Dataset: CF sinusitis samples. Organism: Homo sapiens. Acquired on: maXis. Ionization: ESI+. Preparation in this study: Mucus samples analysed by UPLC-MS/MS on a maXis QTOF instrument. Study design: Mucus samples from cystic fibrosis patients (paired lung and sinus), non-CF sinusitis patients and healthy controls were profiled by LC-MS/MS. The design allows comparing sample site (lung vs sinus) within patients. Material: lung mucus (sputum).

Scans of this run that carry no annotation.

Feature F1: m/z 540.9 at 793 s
{"MZ": [201.0, 292.9, 159.0, 135.0, 408.9, 227.0, 340.8, 272.9, 209.1, 107.0, 378.9, 403.0, 140.1, 360.9, 291.2, 376.9, 220.9, 334.9, 335.2, 428.9, 424.8, 198.9, 440.8, 499.4, 277.2, 488.8, 248.0, 375.8],
 "int": [999, 219, 135, 113, 104, 87, 86, 84, 82, 77, 77, 75, 74, 72, 71, 71, 70, 70, 70, 70, 69, 67, 67, 67, 66, 65, 64, 63]}

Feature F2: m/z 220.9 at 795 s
{"MZ": [130.9, 134.9, 158.9, 181.5, 161.0, 174.1, 196.9, 97.0, 132.9, 140.9, 152.9, 157.0, 171.0, 162.9, 190.9, 214.9, 160.9, 221.1, 114.9, 181.1, 206.1, 128.9, 135.9, 184.0],
 "int": [999, 923, 703, 593, 508, 483, 474, 466, 466, 440, 440, 432, 432, 398, 398, 398, 381, 372, 356, 356, 288, 262, 220, 220]}

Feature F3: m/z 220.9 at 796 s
{"MZ": [134.9, 158.9, 207.9, 142.0, 151.9, 210.9, 159.0, 114.9, 132.9, 190.9, 175.9, 171.0, 160.9, 174.9, 115.0, 188.9, 221.2, 140.9, 209.5, 198.9, 186.9, 172.0, 186.9],
 "int": [999, 867, 611, 595, 595, 553, 528, 512, 512, 487, 479, 471, 462, 462, 429, 429, 429, 405, 363, 347, 305, 248, 124]}

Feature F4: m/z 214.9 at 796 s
{"MZ": [112.9, 130.9, 140.9, 158.9, 159.0, 148.9, 200.9, 96.9, 182.9, 140.9, 209.9, 196.9, 169.0, 176.9, 146.9, 116.9, 114.9, 176.9, 154.9, 175.0, 184.9, 191.9, 194.9, 140.9, 134.9, 180.9, 107.0, 144.9],
 "int": [999, 366, 351, 339, 301, 290, 290, 271, 255, 248, 244, 236, 221, 221, 214, 210, 206, 206, 195, 195, 195, 195, 195, 191, 187, 183, 164, 160]}

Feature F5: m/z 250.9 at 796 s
{"MZ": [140.9, 205.0, 114.9, 191.9, 96.9, 134.9, 206.0, 164.9, 186.9, 206.9, 229.9, 212.9, 204.4, 176.9, 185.9, 193.0, 221.9, 203.9, 180.9, 112.9, 177.9, 217.1, 176.9, 181.0, 248.9, 168.3, 200.9, 200.9],
 "int": [999, 506, 451, 344, 315, 315, 315, 306, 302, 293, 293, 289, 285, 268, 268, 268, 264, 255, 251, 242, 238, 238, 234, 234, 234, 230, 230, 230]}

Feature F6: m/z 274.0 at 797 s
{"MZ": [140.9, 158.9, 250.9, 176.9, 114.9, 224.9, 244.9, 123.1, 266.0, 160.9, 212.0, 134.9, 147.9, 210.9, 221.9, 222.9, 159.9, 188.9, 212.9, 130.9, 169.0, 175.9, 198.9, 124.1, 235.9, 134.0, 256.9, 144.9],
 "int": [999, 979, 323, 264, 257, 192, 183, 173, 168, 165, 165, 160, 160, 160, 160, 160, 158, 150, 150, 148, 148, 148, 148, 145, 145, 143, 141, 138]}

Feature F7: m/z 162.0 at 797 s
{"MZ": [101.8, 135.1, 118.1, 153.0, 133.1, 101.0, 123.0, 149.1, 117.0, 134.9, 146.5, 99.0, 108.1, 134.9, 148.1, 99.9, 147.1, 134.1, 116.9, 120.0, 102.0, 93.1, 146.1, 118.6, 112.9],
 "int": [999, 684, 497, 370, 357, 351, 333, 327, 321, 315, 315, 303, 297, 297, 291, 285, 285, 279, 260, 260, 254, 230, 224, 170, 163]}

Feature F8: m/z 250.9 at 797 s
{"MZ": [158.9, 166.9, 186.9, 130.9, 140.9, 218.9, 192.0, 203.9, 224.0, 220.9, 226.9, 176.9, 156.4, 114.9, 202.0, 138.9, 154.9, 199.4, 186.9, 194.9, 202.5, 198.9, 149.1, 211.5, 248.9, 218.0, 160.9, 220.5],
 "int": [999, 568, 435, 305, 282, 271, 264, 252, 252, 249, 249, 245, 241, 238, 234, 230, 227, 227, 219, 219, 215, 208, 204, 204, 200, 197, 193, 193]}

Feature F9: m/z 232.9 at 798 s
{"MZ": [158.9, 140.9, 194.9, 112.9, 175.4, 176.9, 164.0, 212.9, 200.9, 211.0, 201.5, 201.9, 206.8, 184.9, 187.9, 224.9, 110.1, 232.9, 143.9, 210.9, 130.9, 141.9, 169.0, 196.9, 230.9, 116.9, 127.9, 145.9],
 "int": [999, 485, 251, 249, 244, 239, 223, 216, 183, 174, 171, 155, 155, 150, 150, 148, 145, 145, 143, 143, 141, 141, 141, 141, 141, 138, 134, 134]}

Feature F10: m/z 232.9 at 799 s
{"MZ": [158.9, 140.9, 176.9, 96.9, 112.9, 169.0, 193.9, 207.9, 194.9, 200.9, 176.0, 129.9, 221.9, 125.0, 171.9, 209.9, 206.9, 209.0, 171.0, 88.9, 111.9, 221.4, 124.9, 192.0, 218.9, 179.9, 187.0, 214.9],
 "int": [999, 546, 380, 348, 335, 287, 236, 223, 217, 217, 211, 207, 201, 198, 198, 198, 195, 195, 191, 188, 182, 182, 172, 172, 172, 169, 169, 169]}

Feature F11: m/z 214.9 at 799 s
{"MZ": [158.9, 96.9, 130.9, 97.0, 164.0, 135.1, 165.9, 176.9, 180.0, 156.9, 182.9, 190.9, 191.7, 191.9, 143.1, 200.9, 198.9, 116.0, 140.9, 180.9, 185.3, 178.9, 184.9, 200.9, 138.9, 98.0, 140.9, 164.9],
 "int": [999, 473, 449, 320, 311, 301, 296, 291, 287, 282, 282, 282, 282, 282, 268, 263, 253, 249, 249, 249, 244, 239, 239, 239, 234, 229, 229, 225]}

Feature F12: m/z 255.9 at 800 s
{"MZ": [158.9, 140.9, 176.9, 239.9, 236.9, 191.9, 221.9, 192.9, 199.9, 249.9, 211.9, 255.8, 190.0, 212.9, 219.9, 230.9, 204.9, 205.4, 210.9, 228.9, 145.9, 155.9, 89.0, 153.0, 167.9, 114.9, 169.9, 186.9],
 "int": [999, 456, 258, 200, 184, 166, 153, 136, 134, 134, 132, 132, 131, 131, 127, 125, 123, 123, 123, 120, 112, 112, 110, 110, 110, 107, 107, 107]}

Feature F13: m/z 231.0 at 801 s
{"MZ": [158.9, 114.9, 140.9, 209.9, 126.0, 176.9, 176.9, 132.9, 160.9, 188.9, 146.9, 162.9, 96.9, 168.9, 174.9, 112.9, 194.9, 230.9, 156.9, 202.4, 206.9, 228.9, 162.5, 194.9, 138.0, 153.0, 170.9, 224.9],
 "int": [999, 526, 456, 367, 351, 348, 278, 264, 264, 264, 214, 200, 198, 198, 192, 189, 189, 189, 184, 178, 175, 175, 173, 173, 170, 170, 170, 167]}

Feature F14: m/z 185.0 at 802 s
{"MZ": [117.0, 99.0, 101.9, 98.0, 162.0, 129.0, 125.0, 162.0, 85.0, 115.0, 140.0, 165.5, 149.5, 160.9, 143.0, 116.9, 122.9, 169.9, 132.9, 177.0, 162.9, 114.0, 117.0, 114.9, 119.0, 156.9, 128.9, 126.0],
 "int": [999, 835, 737, 647, 642, 356, 342, 342, 328, 328, 328, 324, 310, 291, 286, 281, 281, 281, 272, 272, 267, 253, 253, 249, 244, 244, 239, 235]}

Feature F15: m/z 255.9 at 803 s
{"MZ": [140.9, 158.9, 222.9, 170.9, 186.9, 232.9, 221.9, 230.9, 195.9, 214.9, 231.9, 240.9, 231.0, 250.9, 204.9, 212.9, 198.9, 191.9, 223.9, 242.9, 250.0, 176.0, 192.9, 211.9, 196.9, 164.9, 196.9, 203.9],
 "int": [999, 627, 580, 549, 471, 421, 397, 390, 365, 365, 343, 340, 337, 325, 309, 300, 290, 272, 253, 237, 231, 228, 225, 225, 206, 203, 203, 203]}

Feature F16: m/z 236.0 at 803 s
{"MZ": [231.0, 200.9, 201.9, 211.0, 174.0, 218.9, 99.0, 159.9, 212.4, 164.9, 214.9, 205.5, 143.9, 210.5, 183.9, 199.9, 212.0, 182.9, 196.9, 198.5, 155.9, 169.9, 216.9, 232.9, 173.9, 185.5, 185.0, 198.9],
 "int": [999, 864, 769, 666, 611, 611, 602, 595, 595, 571, 571, 563, 555, 555, 547, 547, 539, 531, 531, 531, 523, 523, 523, 523, 516, 500, 491, 484]}

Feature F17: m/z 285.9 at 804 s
{"MZ": [216.9, 198.9, 234.9, 226.9, 262.9, 260.9, 242.9, 236.9, 252.9, 244.9, 182.9, 241.9, 235.9, 204.5, 238.9, 240.9, 278.9, 178.9, 249.9, 268.9, 183.9, 274.9, 174.4, 224.9, 151.1, 180.9, 141.0, 214.6],
 "int": [999, 764, 755, 710, 710, 586, 541, 480, 457, 413, 377, 377, 351, 346, 346, 324, 324, 315, 315, 315, 306, 306, 302, 302, 298, 293, 289, 289]}

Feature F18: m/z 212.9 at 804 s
{"MZ": [158.9, 126.0, 140.9, 191.9, 144.0, 186.9, 112.9, 212.9, 146.9, 116.5, 188.9, 187.0, 126.5, 171.0, 154.1, 183.0, 114.0, 155.9, 169.9, 157.0, 164.9, 173.5, 135.9, 141.9, 151.0, 161.0, 176.9, 201.0],
 "int": [999, 460, 447, 366, 336, 320, 317, 297, 278, 255, 251, 242, 238, 235, 212, 212, 206, 206, 206, 202, 202, 199, 196, 193, 193, 193, 193, 189]}

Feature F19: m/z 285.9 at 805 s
{"MZ": [216.9, 198.9, 234.9, 252.9, 236.9, 196.9, 260.9, 206.9, 255.4, 224.9, 245.9, 176.9, 235.3, 245.4, 250.4, 259.9, 269.9, 163.9, 243.4, 145.9, 170.9, 204.9, 237.9, 194.2, 116.9, 182.9, 270.9, 193.4],
 "int": [999, 680, 599, 565, 489, 485, 472, 421, 361, 344, 336, 327, 327, 323, 319, 310, 310, 306, 306, 298, 293, 293, 293, 289, 285, 285, 285, 280]}

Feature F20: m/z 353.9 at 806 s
{"MZ": [212.9, 318.9, 264.9, 288.9, 252.9, 312.9, 258.9, 270.9, 294.9, 299.9, 334.3, 230.9, 232.9, 224.9, 279.9, 242.9, 272.9, 298.6, 227.5, 312.4, 339.9, 114.1, 224.4, 316.6, 184.9, 253.4, 271.9, 314.2],
 "int": [999, 885, 668, 632, 602, 602, 536, 536, 523, 512, 475, 463, 451, 439, 439, 433, 421, 421, 415, 415, 415, 409, 409, 409, 403, 403, 403, 403]}

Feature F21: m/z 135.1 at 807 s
{"MZ": [121.1, 106.1, 116.9, 120.1, 134.9, 98.0, 117.0, 122.1, 131.9, 125.6, 121.4, 122.0, 121.6],
 "int": [999, 586, 523, 509, 456, 288, 279, 250, 178, 149, 77, 72, 67]}

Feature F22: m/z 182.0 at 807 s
{"MZ": [159.0, 177.0, 122.9, 116.9, 134.0, 176.9, 142.0, 134.9, 132.9, 96.0, 99.0, 141.0, 123.0, 149.9, 132.0, 115.0, 161.9, 118.9, 139.0, 101.9, 140.0, 100.9, 172.0, 178.0, 131.0, 98.0, 134.9, 168.9],
 "int": [999, 881, 811, 537, 403, 381, 360, 349, 338, 328, 322, 322, 317, 317, 301, 279, 279, 274, 274, 263, 263, 252, 252, 252, 247, 242, 242, 242]}

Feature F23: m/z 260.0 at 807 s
{"MZ": [200.9, 237.0, 218.9, 234.9, 237.9, 253.0, 255.0, 228.4, 242.9, 212.9, 164.9, 182.9, 154.9, 189.9, 176.0, 195.2, 221.9, 158.9, 162.9, 156.9, 182.9, 199.4, 229.9, 207.0, 163.0, 198.9, 168.9, 134.9],
 "int": [999, 707, 700, 543, 365, 354, 324, 299, 295, 281, 237, 237, 233, 233, 230, 230, 226, 222, 222, 219, 219, 219, 219, 211, 208, 208, 200, 197]}

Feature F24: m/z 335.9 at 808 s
{"MZ": [310.9, 256.9, 258.9, 276.9, 328.4, 278.9, 236.9, 294.9, 301.4, 282.9, 300.4, 312.9, 247.4, 307.5, 303.9, 330.9, 293.9, 134.9, 253.9, 293.0, 299.9, 300.2, 271.0, 309.9, 254.9, 314.9, 242.9, 252.0],
 "int": [999, 596, 541, 518, 488, 475, 463, 457, 457, 451, 439, 439, 427, 421, 415, 415, 409, 397, 397, 391, 391, 391, 385, 379, 373, 373, 367, 367]}

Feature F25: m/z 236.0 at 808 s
{"MZ": [142.9, 211.0, 186.9, 200.9, 183.4, 182.9, 157.9, 181.4, 123.9, 155.9, 191.9, 193.9, 230.9, 136.9, 173.9, 118.9, 158.9, 174.9, 164.9, 183.9, 115.9, 134.1, 168.9, 172.9, 174.4, 198.9, 146.9, 162.0],
 "int": [999, 982, 700, 675, 666, 649, 623, 606, 589, 589, 572, 572, 563, 555, 555, 538, 521, 521, 512, 495, 487, 487, 470, 470, 452, 435, 427, 427]}

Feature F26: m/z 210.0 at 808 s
{"MZ": [185.0, 187.0, 177.0, 194.9, 141.0, 134.9, 144.9, 191.0, 195.0, 171.0, 153.5, 116.9, 147.0, 156.9, 158.0, 195.0, 137.0, 180.0, 200.9, 160.9, 150.9, 162.9, 169.0, 146.9, 205.0, 111.0, 137.4, 159.0],
 "int": [999, 964, 859, 845, 671, 559, 545, 510, 503, 482, 475, 454, 447, 440, 440, 440, 433, 419, 419, 412, 405, 405, 405, 398, 398, 391, 391, 391]}

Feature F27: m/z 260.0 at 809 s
{"MZ": [236.9, 200.9, 218.9, 134.9, 255.0, 144.9, 238.9, 173.0, 212.0, 138.9, 191.9, 234.9, 137.0, 204.4, 142.9, 176.9, 201.9, 213.9, 198.9, 242.9, 199.9, 235.9, 162.9, 196.9, 222.9, 180.9, 102.0, 182.9],
 "int": [999, 667, 275, 260, 257, 197, 195, 187, 182, 179, 174, 174, 171, 169, 164, 164, 164, 164, 161, 158, 153, 153, 150, 150, 150, 148, 145, 145]}

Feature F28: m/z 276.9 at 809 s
{"MZ": [212.9, 134.9, 198.9, 220.9, 194.9, 153.9, 261.9, 261.4, 199.9, 231.9, 165.9, 167.0, 206.9, 222.9, 239.4, 225.4, 153.0, 192.9, 253.9, 233.9, 248.9, 243.0, 210.9, 132.9, 238.0, 270.9, 215.9, 221.6],
 "int": [999, 723, 659, 659, 638, 567, 553, 539, 531, 517, 503, 503, 503, 503, 503, 496, 482, 475, 475, 468, 468, 460, 453, 446, 446, 446, 439, 439]}

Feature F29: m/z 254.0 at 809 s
{"MZ": [240.9, 158.9, 205.0, 221.9, 249.9, 134.9, 195.9, 181.9, 194.9, 224.9, 231.4, 231.0, 183.1, 189.0, 171.5, 222.9, 237.9, 116.9, 212.9, 236.9, 186.9, 216.9, 222.4, 230.9, 212.1, 191.9, 227.9, 191.0],
 "int": [999, 636, 583, 568, 560, 545, 522, 507, 507, 507, 507, 484, 477, 477, 469, 469, 469, 462, 454, 454, 447, 447, 447, 439, 416, 409, 394, 386]}

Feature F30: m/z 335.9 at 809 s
{"MZ": [276.9, 312.9, 274.9, 310.9, 294.9, 258.9, 327.5, 300.9, 204.3, 260.9, 261.9, 270.9, 302.4, 264.4, 304.3, 270.9, 176.9, 263.4, 273.9, 272.9, 290.4, 197.9, 277.9, 231.4, 251.9, 216.0, 248.9, 271.9],
 "int": [999, 944, 897, 773, 753, 602, 547, 540, 527, 520, 486, 486, 486, 479, 465, 459, 452, 445, 445, 438, 438, 424, 424, 417, 417, 410, 410, 410]}

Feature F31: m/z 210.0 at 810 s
{"MZ": [141.0, 194.9, 175.0, 177.0, 210.0, 159.0, 180.5, 118.9, 195.0, 138.0, 164.0, 172.0, 125.9, 160.0, 163.0, 157.0, 102.9, 107.0, 200.9, 159.0, 182.9, 158.9, 134.9, 180.9, 120.9, 139.0, 168.9, 153.0],
 "int": [999, 481, 477, 387, 342, 338, 320, 310, 310, 301, 301, 301, 292, 270, 270, 257, 252, 252, 252, 243, 243, 211, 207, 207, 189, 189, 180, 175]}

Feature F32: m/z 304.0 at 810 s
{"MZ": [270.4, 270.9, 280.9, 233.4, 301.6, 241.4, 267.9, 217.0, 245.9, 254.5, 273.0, 214.9, 212.9, 233.9, 192.9, 242.9, 254.9, 256.9, 261.9, 263.9, 279.9, 188.9, 129.0, 207.1, 246.9, 240.9, 241.4, 275.9],
 "int": [999, 709, 695, 572, 572, 507, 507, 470, 470, 470, 470, 463, 456, 456, 442, 427, 427, 427, 427, 427, 420, 413, 405, 405, 405, 398, 398, 398]}

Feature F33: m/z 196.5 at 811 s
{"MZ": [175.0, 139.0, 157.0, 136.5, 147.5, 173.0, 144.9, 167.0, 133.0, 147.0, 152.9, 116.9, 193.0, 138.0, 194.9, 144.0, 162.9, 102.0, 138.9, 160.9, 158.0, 126.0, 145.0, 121.0, 148.9, 171.0, 153.3, 176.9],
 "int": [999, 778, 691, 437, 410, 383, 373, 367, 356, 351, 335, 330, 330, 324, 313, 308, 308, 302, 292, 292, 270, 248, 248, 243, 243, 243, 238, 238]}

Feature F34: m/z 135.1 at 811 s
{"MZ": [121.1, 116.9, 120.1, 134.9, 117.0, 122.1, 125.0, 106.1, 98.0, 92.7, 121.2],
 "int": [999, 936, 726, 559, 503, 503, 398, 356, 307, 119, 63]}

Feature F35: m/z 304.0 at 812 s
{"MZ": [198.9, 230.9, 169.4, 236.9, 276.9, 212.9, 231.9, 195.9, 208.9, 281.9, 223.9, 259.6, 276.9, 186.0, 225.9, 231.9, 241.0, 263.9, 136.9, 262.4, 188.9, 195.9, 269.9, 276.4, 193.1, 216.9, 272.9, 298.9],
 "int": [999, 904, 663, 663, 663, 646, 637, 594, 586, 568, 560, 560, 560, 542, 542, 534, 534, 534, 525, 525, 517, 517, 517, 517, 508, 508, 508, 508]}

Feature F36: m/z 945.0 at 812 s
{"MZ": [766.1, 803.2, 749.6, 652.4, 718.7, 827.6, 945.0, 732.8, 840.3, 812.6, 870.7, 607.3, 837.6, 808.7, 889.0, 931.6, 942.0, 907.4, 135.0, 945.1, 945.3, 53.3, 764.8],
 "int": [999, 895, 843, 817, 766, 766, 662, 584, 584, 519, 519, 467, 467, 441, 441, 428, 415, 376, 350, 272, 246, 78, 78]}

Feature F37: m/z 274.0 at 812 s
{"MZ": [216.9, 237.9, 230.9, 195.0, 235.0, 173.9, 198.9, 221.9, 245.9, 205.4, 223.0, 269.9, 158.9, 192.9, 172.9, 192.9, 148.9, 188.9, 251.9, 176.9, 194.4, 114.0, 194.0, 195.4, 256.9, 151.1, 232.0, 124.1],
 "int": [999, 660, 654, 641, 604, 561, 481, 462, 462, 438, 432, 426, 419, 407, 395, 395, 382, 382, 382, 376, 376, 364, 364, 358, 358, 351, 351, 345]}

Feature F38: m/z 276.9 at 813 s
{"MZ": [194.9, 235.0, 212.9, 254.9, 200.9, 250.9, 237.9, 186.4, 195.9, 223.4, 236.9, 231.9, 204.5, 204.9, 190.9, 252.4, 161.0, 191.9, 218.9, 145.0, 182.9, 232.4, 236.9, 203.9, 266.9, 152.9, 179.0, 216.9],
 "int": [999, 743, 528, 450, 398, 392, 382, 371, 366, 361, 356, 350, 345, 345, 340, 340, 335, 335, 335, 330, 330, 330, 330, 324, 324, 319, 319, 319]}

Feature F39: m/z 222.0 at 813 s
{"MZ": [177.0, 159.0, 141.0, 134.9, 154.9, 153.0, 160.0, 200.9, 168.9, 169.9, 188.4, 121.0, 155.9, 114.0, 169.0, 208.9, 122.9, 181.9, 116.9, 161.0, 210.0, 211.4, 212.9, 181.0, 164.4, 199.0, 98.0, 199.9],
 "int": [999, 627, 446, 319, 196, 193, 187, 172, 168, 153, 140, 138, 134, 130, 130, 130, 128, 128, 125, 125, 123, 123, 117, 113, 108, 106, 104, 104]}

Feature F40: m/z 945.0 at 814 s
{"MZ": [833.6, 674.7, 744.0, 120.1, 169.1, 945.0, 186.1, 49.5, 728.7, 816.7, 805.6, 942.5, 903.7, 832.5, 762.7, 813.7, 927.7, 944.8, 811.8, 817.3, 835.6, 725.8, 793.0],
 "int": [999, 905, 824, 811, 662, 648, 621, 594, 567, 500, 486, 392, 365, 324, 311, 311, 284, 270, 243, 230, 230, 216, 203]}

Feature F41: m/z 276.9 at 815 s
{"MZ": [153.0, 235.0, 198.9, 222.9, 228.9, 187.0, 229.9, 192.9, 183.9, 212.9, 175.0, 232.9, 195.9, 212.9, 218.9, 231.9, 241.9, 249.9, 253.0, 177.9, 237.9, 151.0, 182.9, 116.9, 227.9, 180.0, 134.9, 170.0],
 "int": [999, 975, 598, 553, 543, 372, 372, 333, 328, 323, 318, 318, 313, 313, 313, 313, 313, 313, 313, 309, 309, 299, 299, 294, 289, 284, 279, 279]}

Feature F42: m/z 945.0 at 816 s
{"MZ": [848.1, 228.1, 238.1, 821.7, 841.6, 399.2, 528.3, 945.0, 724.4, 681.8, 676.3, 780.7, 830.6, 893.6, 764.7, 800.1, 945.1, 364.8, 695.4, 772.6, 371.5],
 "int": [999, 918, 886, 886, 725, 677, 660, 628, 596, 580, 516, 451, 451, 451, 419, 419, 419, 387, 290, 258, 242]}

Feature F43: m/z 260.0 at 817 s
{"MZ": [236.9, 200.9, 218.9, 255.0, 198.9, 235.0, 238.0, 128.9, 158.9, 177.9, 116.0, 238.9, 209.5, 172.9, 196.0, 252.9, 221.9, 151.4, 134.0, 235.9, 125.0, 162.9, 238.0, 239.9, 183.9, 199.9, 219.5, 201.9],
 "int": [999, 820, 606, 407, 368, 357, 335, 275, 264, 264, 257, 257, 246, 243, 232, 232, 225, 221, 214, 210, 203, 203, 203, 203, 200, 200, 200, 196]}

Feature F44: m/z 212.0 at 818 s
{"MZ": [116.0, 177.0, 187.0, 134.0, 144.0, 102.0, 193.9, 164.9, 118.9, 143.0, 155.0, 200.9, 185.0, 146.9, 173.9, 164.4, 168.9, 154.0, 160.0, 107.0, 169.0, 134.9, 178.0, 142.0, 157.9, 191.9, 120.0, 204.9],
 "int": [999, 946, 691, 661, 631, 593, 586, 548, 526, 511, 496, 496, 488, 481, 466, 458, 458, 451, 451, 443, 443, 436, 436, 428, 428, 428, 413, 413]}

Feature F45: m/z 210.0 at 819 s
{"MZ": [122.9, 159.0, 141.0, 177.0, 194.9, 125.0, 160.0, 132.9, 158.9, 116.0, 169.0, 190.0, 166.9, 171.5, 139.0, 112.9, 178.9, 175.0, 191.9, 107.0, 155.0, 157.0, 175.0, 195.9, 121.0, 118.9, 130.9, 134.9],
 "int": [999, 763, 476, 454, 412, 394, 343, 309, 304, 291, 283, 279, 274, 257, 253, 249, 244, 240, 240, 236, 236, 236, 236, 236, 227, 223, 219, 210]}

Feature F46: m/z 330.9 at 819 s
{"MZ": [266.9, 290.9, 232.9, 297.4, 320.9, 260.9, 275.3, 273.9, 299.9, 315.9, 274.9, 282.4, 307.9, 306.9, 270.9, 321.9, 224.9, 261.9, 271.4, 291.4, 295.4, 166.9, 293.4, 321.4, 228.9, 263.0, 272.0, 299.9],
 "int": [999, 736, 532, 514, 456, 438, 438, 427, 427, 409, 397, 397, 397, 391, 380, 380, 368, 368, 362, 362, 362, 356, 356, 350, 345, 345, 345, 345]}

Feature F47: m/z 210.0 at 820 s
{"MZ": [141.0, 177.0, 122.9, 143.9, 168.9, 157.0, 171.5, 202.9, 111.9, 204.9, 145.0, 94.9, 173.9, 112.9, 121.0, 139.0, 134.9, 198.9, 151.0, 182.9, 130.9, 178.0, 107.0, 132.9, 105.0, 122.0, 144.0, 150.9],
 "int": [999, 695, 547, 539, 456, 364, 272, 272, 268, 264, 260, 256, 256, 244, 244, 236, 228, 228, 224, 224, 212, 212, 208, 204, 200, 196, 196, 192]}

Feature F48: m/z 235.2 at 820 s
{"MZ": [183.9, 201.0, 235.0, 194.9, 200.9, 186.9, 203.9, 177.9, 221.9, 218.9, 158.3, 173.9, 202.5, 210.5, 177.0, 194.9, 156.9, 212.0, 159.9, 163.9, 203.5, 220.0, 155.9, 216.9, 178.9, 168.0, 145.5, 212.0],
 "int": [999, 891, 841, 824, 749, 733, 708, 682, 674, 658, 633, 633, 608, 608, 583, 583, 575, 575, 566, 558, 558, 549, 524, 524, 516, 500, 483, 483]}

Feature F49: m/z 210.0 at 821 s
{"MZ": [141.0, 121.0, 177.0, 139.0, 194.9, 134.0, 172.9, 134.9, 164.9, 199.4, 159.0, 164.0, 99.0, 179.0, 168.9, 196.9, 107.9, 107.0, 144.0, 125.0, 152.9, 89.4, 162.0, 105.0, 123.0, 167.0, 190.9, 143.0],
 "int": [999, 564, 524, 480, 426, 377, 333, 315, 315, 315, 293, 293, 289, 289, 284, 275, 271, 266, 266, 262, 262, 258, 249, 235, 235, 231, 218, 213]}

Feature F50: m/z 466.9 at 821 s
{"MZ": [370.9, 353.9, 334.9, 374.8, 401.3, 223.9, 367.9, 352.9, 430.2, 299.8, 378.9, 281.9, 371.9, 373.9, 289.4, 314.9, 339.8, 334.8, 367.4, 356.9, 282.4, 349.9, 423.8, 327.9, 343.4, 379.8, 350.9, 419.8],
 "int": [999, 408, 394, 347, 342, 333, 328, 324, 319, 310, 305, 286, 281, 281, 267, 267, 267, 263, 263, 258, 253, 249, 249, 244, 244, 244, 235, 235]}

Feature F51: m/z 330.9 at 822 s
{"MZ": [299.9, 290.9, 257.9, 288.4, 269.9, 201.9, 237.9, 289.9, 295.5, 271.9, 292.4, 289.0, 329.2, 216.4, 223.9, 252.9, 261.9, 304.9, 260.9, 308.9, 140.9, 285.0, 224.9, 288.9, 251.9, 252.9, 270.9, 222.9],
 "int": [999, 550, 395, 395, 390, 369, 369, 363, 363, 358, 358, 347, 337, 331, 331, 331, 331, 315, 310, 310, 305, 305, 299, 299, 294, 294, 294, 289]}
